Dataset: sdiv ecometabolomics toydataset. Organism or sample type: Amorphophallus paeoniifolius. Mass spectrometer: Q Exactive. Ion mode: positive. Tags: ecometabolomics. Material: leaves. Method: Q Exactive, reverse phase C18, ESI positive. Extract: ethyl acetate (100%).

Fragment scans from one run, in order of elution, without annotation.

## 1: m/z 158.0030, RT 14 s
-----
125.0027(1.000)
79.0219(0.630)
106.9924(0.508)
80.0252(0.443)
97.0081(0.344)
78.9978(0.180)
80.0211(0.164)
111.9687(0.106)
116.0054(0.042)
129.9789(0.040)
63.9985(0.032)
63.0030(0.026)
-----

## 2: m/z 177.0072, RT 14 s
-----
116.0057(1.000)
117.0034(0.776)
107.0004(0.391)
107.9981(0.336)
86.0043(0.133)
125.0109(0.083)
147.0047(0.065)
108.9955(0.064)
137.9995(0.061)
149.0123(0.055)
126.0085(0.053)
132.9610(0.043)
137.0018(0.043)
76.9992(0.042)
97.9952(0.035)
146.0070(0.033)
148.9559(0.031)
95.0094(0.030)
87.0020(0.029)
118.0864(0.028)
131.0016(0.024)
150.9716(0.024)
-----

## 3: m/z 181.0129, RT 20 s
-----
102.9995(1.000)
101.0037(0.974)
84.9604(0.104)
-----

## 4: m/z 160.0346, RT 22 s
-----
81.0178(1.000)
79.0220(0.805)
80.0254(0.734)
82.0211(0.698)
80.0213(0.240)
65.9944(0.041)
63.9987(0.035)
72.0818(0.034)
118.0018(0.033)
-----

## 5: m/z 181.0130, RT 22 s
-----
101.0037(1.000)
102.9995(0.930)
84.9604(0.116)
-----

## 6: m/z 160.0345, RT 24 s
-----
81.0178(1.000)
79.0220(0.771)
82.0211(0.713)
80.0254(0.678)
80.0213(0.226)
65.9944(0.035)
72.0817(0.033)
118.0018(0.033)
63.9986(0.030)
-----

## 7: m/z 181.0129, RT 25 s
-----
101.0037(1.000)
102.9995(0.994)
84.9603(0.146)
-----

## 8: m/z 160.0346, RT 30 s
-----
81.0178(1.000)
79.0220(0.775)
82.0210(0.690)
80.0254(0.688)
80.0213(0.240)
63.9987(0.039)
72.0817(0.037)
65.9944(0.037)
118.0021(0.026)
-----

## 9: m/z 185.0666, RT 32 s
-----
107.0530(1.000)
65.0065(0.454)
79.0220(0.156)
78.0142(0.142)
124.9919(0.125)
153.9595(0.072)
145.9878(0.053)
62.9908(0.048)
62.0194(0.048)
154.9934(0.042)
152.9516(0.026)
115.9855(0.026)
61.0116(0.024)
114.9865(0.023)
170.9621(0.022)
-----

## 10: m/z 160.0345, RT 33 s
-----
81.0178(1.000)
79.0220(0.765)
82.0211(0.705)
80.0254(0.700)
80.0213(0.246)
118.0020(0.055)
65.9945(0.039)
72.0817(0.038)
63.9986(0.036)
100.0763(0.025)
-----

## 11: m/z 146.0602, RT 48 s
-----
116.0057(1.000)
146.0603(0.371)
107.0005(0.315)
86.0043(0.148)
125.0109(0.094)
76.9990(0.063)
62.0195(0.053)
79.0220(0.046)
95.0094(0.042)
97.9950(0.030)
124.9899(0.026)
108.9952(0.024)
134.9199(0.022)
64.0150(0.021)
78.0144(0.020)
115.9843(0.020)
-----

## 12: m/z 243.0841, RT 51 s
-----
84.9604(1.000)
243.0843(0.534)
180.9843(0.476)
182.9795(0.404)
162.9737(0.279)
164.9693(0.236)
86.9563(0.079)
102.9704(0.071)
200.9914(0.050)
86.9644(0.044)
198.9953(0.028)
-----

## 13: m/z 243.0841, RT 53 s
-----
84.9604(1.000)
243.0839(0.690)
182.9794(0.347)
180.9843(0.344)
164.9691(0.225)
162.9737(0.225)
102.9706(0.080)
86.9561(0.057)
86.9646(0.022)
200.9907(0.021)
-----

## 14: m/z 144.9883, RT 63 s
-----
62.0193(1.000)
123.9914(0.802)
114.9862(0.777)
79.0218(0.735)
134.9196(0.548)
122.0191(0.103)
121.9666(0.079)
116.9092(0.074)
61.0115(0.065)
63.9983(0.046)
72.9375(0.043)
90.9480(0.042)
100.0759(0.039)
70.9584(0.036)
71.9299(0.035)
115.9814(0.021)
-----

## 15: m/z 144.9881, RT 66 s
-----
62.0194(1.000)
114.9864(0.748)
79.0219(0.694)
123.9916(0.625)
134.9198(0.501)
122.0194(0.146)
121.9665(0.127)
116.9094(0.083)
61.0115(0.083)
90.9483(0.063)
72.9379(0.038)
63.9985(0.037)
71.9300(0.036)
70.9583(0.031)
115.9815(0.031)
-----

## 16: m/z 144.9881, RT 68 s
-----
62.0194(1.000)
123.9916(0.781)
79.0220(0.700)
114.9864(0.661)
134.9198(0.550)
122.0194(0.186)
121.9662(0.104)
116.9092(0.068)
61.0114(0.065)
100.0760(0.046)
72.9378(0.044)
70.9585(0.042)
90.9481(0.039)
71.9300(0.036)
63.9985(0.035)
-----

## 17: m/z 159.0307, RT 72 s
-----
79.0218(1.000)
81.0176(0.958)
116.0053(0.106)
128.9507(0.090)
55.9352(0.070)
117.0030(0.052)
135.9451(0.043)
107.0001(0.038)
146.9610(0.037)
63.9985(0.034)
65.9943(0.030)
107.9980(0.023)
153.9560(0.023)
-----

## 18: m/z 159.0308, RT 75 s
-----
79.0219(1.000)
81.0176(0.957)
128.9507(0.104)
55.9353(0.100)
116.0054(0.097)
117.0032(0.058)
135.9452(0.051)
107.0001(0.042)
146.9611(0.041)
153.9558(0.033)
65.9944(0.030)
63.9985(0.030)
72.9378(0.024)
107.9979(0.023)
90.9482(0.022)
-----

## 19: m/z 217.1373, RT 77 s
-----
157.0112(1.000)
61.0116(0.184)
139.0005(0.064)
199.0039(0.036)
-----

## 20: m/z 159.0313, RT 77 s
-----
79.0221(1.000)
81.0178(0.924)
116.0057(0.134)
128.9511(0.128)
55.9354(0.115)
146.9615(0.061)
135.9455(0.057)
107.0005(0.057)
117.0035(0.056)
153.9561(0.036)
63.9987(0.030)
72.9380(0.030)
65.9944(0.029)
90.9485(0.027)
107.9984(0.024)
88.9691(0.021)
-----

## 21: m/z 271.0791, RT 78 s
-----
271.0781(1.000)
211.0573(0.367)
164.2124(0.050)
135.0021(0.049)
182.9861(0.038)
-----

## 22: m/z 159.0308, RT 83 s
-----
79.0219(1.000)
81.0177(0.958)
128.9508(0.190)
55.9353(0.175)
116.0054(0.159)
135.9453(0.100)
146.9613(0.080)
107.0003(0.063)
117.0031(0.060)
72.9379(0.058)
153.9557(0.044)
63.9985(0.038)
90.9482(0.034)
107.9507(0.034)
89.9405(0.028)
88.9690(0.025)
65.9943(0.023)
107.9979(0.020)
118.0017(0.020)
-----

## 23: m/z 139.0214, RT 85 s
-----
116.0056(1.000)
107.0004(0.420)
86.0043(0.317)
76.9990(0.118)
79.0220(0.107)
95.0095(0.085)
125.0108(0.069)
56.9657(0.043)
108.9957(0.032)
97.9950(0.028)
118.0015(0.020)
-----

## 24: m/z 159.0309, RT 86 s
-----
79.0219(1.000)
81.0176(0.981)
116.0054(0.226)
128.9508(0.205)
55.9353(0.191)
146.9613(0.101)
107.0003(0.098)
135.9453(0.097)
72.9379(0.057)
153.9558(0.055)
117.0030(0.054)
90.9482(0.049)
88.9690(0.031)
107.9507(0.030)
63.9986(0.029)
125.9610(0.028)
118.0017(0.026)
65.9943(0.026)
107.9980(0.025)
89.9404(0.020)
-----

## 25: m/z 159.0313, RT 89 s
-----
79.0221(1.000)
81.0179(0.961)
128.9511(0.245)
55.9354(0.234)
116.0058(0.153)
135.9456(0.135)
146.9617(0.106)
72.9380(0.061)
153.9560(0.061)
107.0005(0.054)
90.9485(0.053)
117.0034(0.049)
88.9692(0.040)
107.9511(0.039)
56.9658(0.031)
133.1015(0.030)
65.9945(0.027)
63.9988(0.026)
89.9407(0.025)
125.9615(0.023)
61.0117(0.022)
-----

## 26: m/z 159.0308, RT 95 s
-----
79.0218(1.000)
81.0176(0.955)
128.9507(0.332)
55.9352(0.307)
116.0054(0.307)
146.9611(0.160)
135.9452(0.136)
107.0001(0.108)
153.9557(0.091)
117.0031(0.083)
72.9378(0.078)
90.9482(0.078)
107.9506(0.052)
88.9689(0.046)
125.9610(0.038)
89.9402(0.031)
114.9715(0.030)
118.0017(0.030)
65.9942(0.028)
125.0106(0.027)
107.9978(0.025)
63.9986(0.025)
-----

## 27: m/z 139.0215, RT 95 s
-----
116.0056(1.000)
107.0004(0.412)
86.0043(0.305)
76.9990(0.119)
79.0220(0.103)
95.0095(0.087)
125.0107(0.070)
56.9657(0.058)
97.9951(0.033)
108.9960(0.023)
-----

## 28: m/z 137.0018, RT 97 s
-----
116.0055(1.000)
107.0004(0.413)
86.0042(0.382)
76.9989(0.163)
95.0094(0.126)
125.0107(0.074)
97.9948(0.037)
108.9949(0.031)
79.0220(0.020)
120.0018(0.020)
-----

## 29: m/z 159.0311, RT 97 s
-----
81.0177(1.000)
79.0219(0.994)
128.9508(0.454)
55.9353(0.400)
116.0055(0.265)
135.9453(0.240)
146.9613(0.210)
153.9559(0.138)
107.0002(0.108)
90.9483(0.106)
72.9379(0.099)
107.9507(0.076)
88.9690(0.070)
125.9611(0.057)
117.0031(0.054)
89.9403(0.049)
114.9718(0.041)
117.9352(0.030)
63.9986(0.030)
65.9944(0.029)
73.9457(0.028)
107.9982(0.022)
-----

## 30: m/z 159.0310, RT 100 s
-----
79.0218(1.000)
81.0176(0.970)
128.9506(0.382)
55.9352(0.362)
116.0053(0.302)
146.9610(0.201)
135.9451(0.172)
153.9557(0.125)
107.0001(0.117)
72.9378(0.093)
90.9482(0.079)
117.0031(0.069)
107.9506(0.061)
88.9689(0.057)
125.9609(0.055)
89.9403(0.041)
107.9981(0.037)
63.9985(0.033)
65.9942(0.031)
73.9455(0.027)
57.0343(0.026)
114.9717(0.026)
-----

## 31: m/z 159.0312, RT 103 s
-----
79.0219(1.000)
81.0177(0.979)
128.9509(0.486)
55.9353(0.472)
116.0055(0.386)
146.9613(0.258)
135.9454(0.208)
153.9559(0.150)
107.0003(0.143)
90.9483(0.114)
72.9379(0.109)
88.9691(0.073)
117.0031(0.067)
107.9509(0.066)
125.9612(0.063)
89.9404(0.048)
73.9457(0.034)
107.9981(0.032)
63.9986(0.030)
86.0041(0.030)
65.9945(0.030)
114.9719(0.028)
-----

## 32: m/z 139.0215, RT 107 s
-----
116.0055(1.000)
107.0003(0.429)
86.0042(0.292)
76.9989(0.117)
79.0219(0.082)
56.9657(0.080)
125.0106(0.074)
95.0093(0.067)
97.9950(0.038)
108.9951(0.022)
67.9937(0.022)
-----

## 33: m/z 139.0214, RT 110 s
-----
116.0055(1.000)
107.0003(0.447)
86.0042(0.318)
76.9989(0.129)
56.9657(0.094)
79.0219(0.085)
95.0094(0.082)
125.0107(0.067)
97.9950(0.037)
108.9954(0.029)
121.0398(0.026)
-----

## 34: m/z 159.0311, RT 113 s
-----
79.0219(1.000)
81.0176(0.989)
55.9353(0.688)
128.9507(0.661)
116.0054(0.488)
146.9612(0.373)
135.9452(0.345)
153.9557(0.248)
107.0002(0.201)
72.9378(0.181)
90.9482(0.174)
107.9507(0.116)
88.9689(0.104)
125.9609(0.097)
117.0030(0.074)
89.9404(0.061)
73.9456(0.053)
114.9718(0.043)
117.9349(0.040)
125.0103(0.039)
86.0042(0.037)
105.9351(0.034)
-----

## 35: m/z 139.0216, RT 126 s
-----
116.0055(1.000)
107.0003(0.442)
86.0042(0.298)
76.9990(0.120)
56.9657(0.107)
95.0094(0.081)
79.0219(0.068)
125.0107(0.065)
97.9953(0.033)
121.0400(0.026)
-----

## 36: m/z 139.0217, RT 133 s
-----
116.0056(1.000)
107.0004(0.414)
86.0043(0.301)
56.9657(0.146)
76.9990(0.115)
125.0108(0.081)
79.0220(0.072)
95.0094(0.071)
97.9953(0.031)
121.0400(0.023)
67.9936(0.021)
107.9902(0.021)
108.9954(0.020)
-----

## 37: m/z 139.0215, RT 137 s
-----
116.0055(1.000)
107.0003(0.419)
86.0042(0.307)
56.9657(0.137)
76.9989(0.113)
79.0219(0.081)
125.0106(0.075)
95.0093(0.071)
97.9954(0.034)
108.9954(0.033)
121.0398(0.025)
-----

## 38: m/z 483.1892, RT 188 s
-----
483.1888(1.000)
121.0286(0.123)
423.1670(0.116)
162.0911(0.028)
240.1015(0.024)
120.0807(0.022)
281.1652(0.013)
381.9585(0.011)
381.9994(0.011)
401.1905(0.011)
290.0785(0.010)
117.0696(0.009)
320.3110(0.006)
-----

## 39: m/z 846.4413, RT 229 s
-----
119.0857(1.000)
415.2111(0.437)
135.0804(0.334)
107.0858(0.084)
69.0343(0.055)
281.1376(0.044)
129.0548(0.031)
147.0650(0.030)
432.2377(0.030)
111.0444(0.021)
83.0497(0.021)
-----

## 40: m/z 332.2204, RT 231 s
-----
206.1162(1.000)
246.1475(0.469)
332.2217(0.391)
81.0197(0.117)
194.1161(0.085)
314.2111(0.050)
286.1789(0.035)
94.0273(0.034)
205.1445(0.033)
-----

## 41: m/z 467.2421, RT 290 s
-----
379.1490(1.000)
467.2455(0.570)
298.1177(0.277)
214.0240(0.233)
154.0029(0.210)
450.2355(0.094)
313.1050(0.077)
227.0311(0.073)
236.2434(0.057)
167.0411(0.053)
170.0282(0.047)
56.9752(0.040)
-----

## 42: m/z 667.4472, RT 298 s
-----
229.0756(1.000)
353.2009(0.622)
247.0859(0.441)
335.1903(0.376)
211.0648(0.140)
217.0755(0.118)
371.2130(0.111)
199.0652(0.095)
56.9658(0.091)
383.1751(0.068)
243.0907(0.063)
507.3037(0.053)
213.0809(0.021)
247.1115(0.020)
-----

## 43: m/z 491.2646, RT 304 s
-----
181.0482(1.000)
491.2646(0.479)
253.0696(0.384)
404.2169(0.282)
365.1576(0.183)
240.0617(0.166)
364.1873(0.151)
363.1801(0.143)
381.9489(0.138)
381.9926(0.100)
431.2452(0.058)
265.1422(0.057)
309.1320(0.048)
381.9058(0.047)
421.2148(0.042)
405.1881(0.040)
413.2359(0.040)
353.1588(0.040)
218.9927(0.039)
323.1452(0.039)
139.0375(0.036)
-----

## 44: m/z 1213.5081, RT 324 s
-----
607.2559(1.000)
547.2349(0.138)
519.2413(0.108)
579.2604(0.090)
446.2108(0.046)
447.2176(0.040)
474.2039(0.033)
475.2112(0.032)
-----

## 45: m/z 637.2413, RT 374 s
-----
561.2269(1.000)
637.2404(0.992)
381.9470(0.100)
381.9082(0.088)
381.9876(0.078)
315.2155(0.060)
479.3040(0.052)
90.1050(0.051)
452.5217(0.047)
59.9426(0.040)
-----

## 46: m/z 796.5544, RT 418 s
-----
796.5547(1.000)
203.0528(0.187)
201.0373(0.156)
418.3289(0.118)
432.3441(0.065)
348.2887(0.052)
582.3654(0.046)
185.0432(0.043)
428.2893(0.038)
697.9640(0.032)
362.7144(0.031)
103.9782(0.027)
-----

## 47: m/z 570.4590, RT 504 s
-----
89.0604(1.000)
371.2275(0.509)
133.0862(0.453)
570.4580(0.286)
381.9228(0.207)
177.1122(0.175)
381.9686(0.163)
381.8818(0.082)
90.9774(0.072)
338.7712(0.052)
216.2706(0.047)
521.7574(0.047)
125.0161(0.046)
201.0650(0.043)
228.8154(0.042)
112.8873(0.041)
54.0085(0.039)
51.9998(0.038)
-----

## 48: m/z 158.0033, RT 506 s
-----
125.0028(1.000)
106.9924(0.468)
97.0082(0.289)
78.9978(0.170)
63.0030(0.026)
-----
